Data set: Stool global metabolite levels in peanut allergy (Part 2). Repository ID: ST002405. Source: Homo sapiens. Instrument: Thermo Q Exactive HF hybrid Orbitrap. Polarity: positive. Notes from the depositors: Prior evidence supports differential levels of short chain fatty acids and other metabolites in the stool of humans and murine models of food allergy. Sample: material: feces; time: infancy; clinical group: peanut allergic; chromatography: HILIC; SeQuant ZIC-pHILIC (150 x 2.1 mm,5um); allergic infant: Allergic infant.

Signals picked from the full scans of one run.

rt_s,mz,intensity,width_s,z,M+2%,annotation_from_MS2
748,247.1291,5.7e6,10,1,-,
748,192.0328,4.2e6,16,1,2,
749,246.1565,1.7e6,14,1,-,C9H20N5O3+
753,168.0294,2.5e7,21,1,-,2;6-Pyridinedicarboxylic acid; C7H5NO4 [M+H]+
753,212.0954,1.0e7,180,-,-,
753,120.0660,3.0e6,16,1,-,
753,212.1761,1.4e6,35,-,-,
754,244.1660,3.6e6,24,1,-,C11H22N3O3+
754,132.1022,1.5e6,160,1,-,C6H14NO2+
755,218.1503,2.3e6,13,1,-,
755,148.0719,1.2e6,13,1,7,
759,134.0815,4.4e6,16,1,-,
763,172.0720,2.7e6,16,1,-,
767,92.0713,2.4e6,13,-,-,
767,245.0748,2.3e6,13,1,-,
779,170.1655,3.5e6,47,1,-,
783,90.0557,3.1e6,62,1,-,
787,204.1347,1.2e6,12,1,-,
791,714.2445,1.4e6,32,-,-,
792,232.1410,9.6e5,13,1,-,
794,692.2624,9.3e6,27,1,3,
794,204.0871,2.0e6,28,1,-,
794,267.0479,8.4e5,12,1,-,
798,262.0925,2.2e6,13,1,-,
804,276.1557,1.5e6,13,1,-,C11H21N3O5 [M+H]+
810,247.1403,2.7e6,12,1,1,
811,203.0530,1.4e6,13,1,-,
830,168.1021,2.9e6,43,1,1,
832,159.1494,4.1e7,26,1,-,
832,122.0968,2.6e7,49,1,-,C8H12N+
832,105.0704,1.1e7,49,1,-,
840,673.2174,9.2e5,22,1,7,C24H42NaO20+
856,205.1188,8.3e5,12,1,-,
859,114.0918,1.6e6,47,-,-,
863,131.1182,2.1e6,25,-,-,
864,234.1088,1.8e6,16,1,1,
868,238.0381,7.9e5,13,1,-,
875,440.1070,2.1e6,16,1,2,C12H26NO14S+
884,235.1807,5.1e6,171,-,-,C14H23N2O+
895,145.1648,1.6e6,6,-,-,
897,145.1019,2.2e6,10,-,-,
902,145.1655,2.1e6,6,1,-,
902,147.1402,1.1e6,25,-,-,
906,145.1337,4.6e8,29,1,-,
906,128.1073,1.5e7,30,1,-,
906,86.0971,6.8e6,28,1,-,
906,146.1311,2.7e6,28,1,-,
908,145.1025,2.1e6,13,1,-,
910,145.1653,2.2e6,6,1,-,
911,145.1658,1.9e6,11,1,-,
916,145.1030,1.3e6,12,-,-,
918,76.0765,3.5e6,30,-,-,
923,188.1157,3.9e6,12,-,-,
924,92.0712,8.9e5,18,-,-,
928,131.0910,1.0e6,5,-,-,
932,100.0763,2.4e6,19,1,-,
933,117.1026,6.0e6,19,1,-,
935,131.1447,1.2e6,11,-,-,
938,72.0816,2.0e6,9,-,-,
939,131.1451,3.1e6,5,-,-,
941,131.0920,2.3e6,7,-,-,
943,131.0912,3.5e6,7,-,-,
945,131.0906,3.4e6,8,-,-,
945,104.0883,1.0e6,22,-,-,
945,250.1658,8.4e5,21,-,-,
947,114.0918,9.4e7,29,-,-,C6H12NO+
947,104.1265,1.1e6,7,1,-,
947,250.1638,8.6e5,20,-,-,
948,104.1075,1.9e8,27,1,-,
948,132.1154,4.4e6,28,-,-,
950,131.1181,7.3e8,30,1,-,
951,115.0951,4.3e6,26,-,-,
952,131.0910,3.5e6,5,1,-,
952,72.0816,2.5e6,20,-,-,
953,104.0887,1.0e6,9,1,-,
955,131.0915,3.4e6,12,1,-,
955,131.1458,3.0e6,6,-,-,
959,74.0972,1.5e7,32,-,-,
961,131.0914,2.3e6,6,-,-,
962,131.0907,1.9e6,11,-,-,
966,88.1128,6.2e6,41,1,-,
968,90.0557,1.1e6,48,-,-,
971,175.1443,4.8e6,18,1,-,
971,131.1457,9.0e5,10,-,-,
988,203.1506,1.2e7,25,1,-,
989,212.0953,7.8e6,140,-,-,C7H18NO4S+
989,265.1120,2.8e6,30,1,1,Thiamine; C12H17N4OS [M]+
989,118.0867,1.1e6,170,-,-,
994,132.1023,9.7e5,151,-,-,
1017,182.1027,1.2e6,23,-,-,
1019,118.0656,9.2e5,35,1,-,
1020,103.0548,8.7e5,38,-,-,
1024,138.0916,7.9e7,51,1,-,C8H12NO+
1024,121.0652,7.0e7,51,1,-,C8H9O+
1028,151.6257,6.9e6,22,2,-,
1029,165.1318,1.5e6,23,-,-,
1033,164.1284,2.7e7,29,-,-,
1038,189.1600,5.6e7,22,1,-,
1053,155.0794,1.8e6,24,1,-,
1054,133.0975,4.3e7,27,1,-,
1054,116.0711,1.3e7,27,1,-,
1055,115.0871,3.3e6,24,1,-,
1092,173.1401,1.5e7,33,1,-,
1092,161.1288,2.8e6,20,1,-,
1092,117.1027,1.2e6,24,1,-,
1092,100.0764,8.2e5,31,1,-,
1093,97.9920,1.0e6,179,-,-,
1097,144.9825,8.1e5,68,-,-,
1101,128.9539,2.1e6,80,1,-,
1125,246.1815,2.2e6,15,1,-,C11H24N3O3+
1128,76.0765,2.4e6,30,1,-,
1129,95.0610,1.4e7,70,1,-,
1135,156.0772,7.9e5,39,-,-,
1143,72.0816,2.7e6,32,1,-,
1143,83.0611,1.6e6,87,1,-,
1143,113.0846,1.4e6,51,-,-,
1147,112.0874,1.4e8,73,1,-,C5H10N3+
1149,255.0976,3.5e6,25,-,-,Nicotinamide riboside; C11H15N2O5 [M]+
1149,86.0971,1.9e6,40,-,-,
1156,169.0950,5.7e6,28,1,-,
1156,191.1029,2.9e6,21,1,-,
1158,147.1130,1.3e8,24,1,-,
1158,130.0865,1.8e7,22,1,-,
1158,155.1273,1.9e6,17,-,-,
1164,80.0503,4.3e6,365,-,-,
1165,132.1134,3.3e7,26,1,-,
1165,115.0870,6.3e6,27,1,-,C5H11N2O+
1165,84.0815,6.1e6,37,1,-,
1171,255.0981,1.2e6,10,-,-,
1178,102.0919,1.2e6,38,1,-,
1178,128.0711,7.8e5,41,-,-,
1212,137.0712,3.1e6,29,1,-,
1222,100.1127,1.0e7,59,-,-,C6H14N+
1223,175.1192,6.6e7,30,1,-,
1223,185.1274,9.5e6,29,-,-,
1336,80.0503,4.3e6,93,-,-,
1337,144.9825,8.4e5,485,-,-,
1348,103.1236,1.5e6,92,-,-,
1360,113.0908,8.6e5,87,-,-,
1362,144.0811,1.9e6,144,-,-,C10H10N+
1367,161.1076,1.7e6,136,-,-,
1380,97.9920,1.1e6,237,-,-,
1410,80.0503,3.6e6,93,-,-,
1441,188.1760,7.3e6,293,-,-,
1473,97.9920,1.1e6,122,-,-,
1546,80.0503,4.6e6,294,-,-,
1577,103.1236,2.3e6,290,-,-,
1577,86.0972,1.8e6,339,1,-,
1585,128.9538,2.8e7,25,1,-,
1585,168.9462,6.9e6,23,1,-,
1585,106.9721,2.0e6,27,-,-,
1585,234.9182,1.6e6,21,1,1,
1585,105.0429,7.9e5,27,1,-,
1651,144.9278,1.3e6,19,-,-,
1670,160.9016,4.5e6,35,1,-,
1670,78.9565,1.6e6,45,-,-,
1674,94.9303,1.7e7,27,-,-,
1674,176.8756,1.2e7,22,1,22,
1674,138.9197,1.8e6,24,1,7,
1674,250.0512,1.7e6,33,1,3,
1675,96.9284,2.7e6,27,-,-,
1675,79.9905,1.0e6,27,1,-,
1704,144.9278,1.1e6,28,-,-,
1773,72.0816,2.3e6,201,-,-,
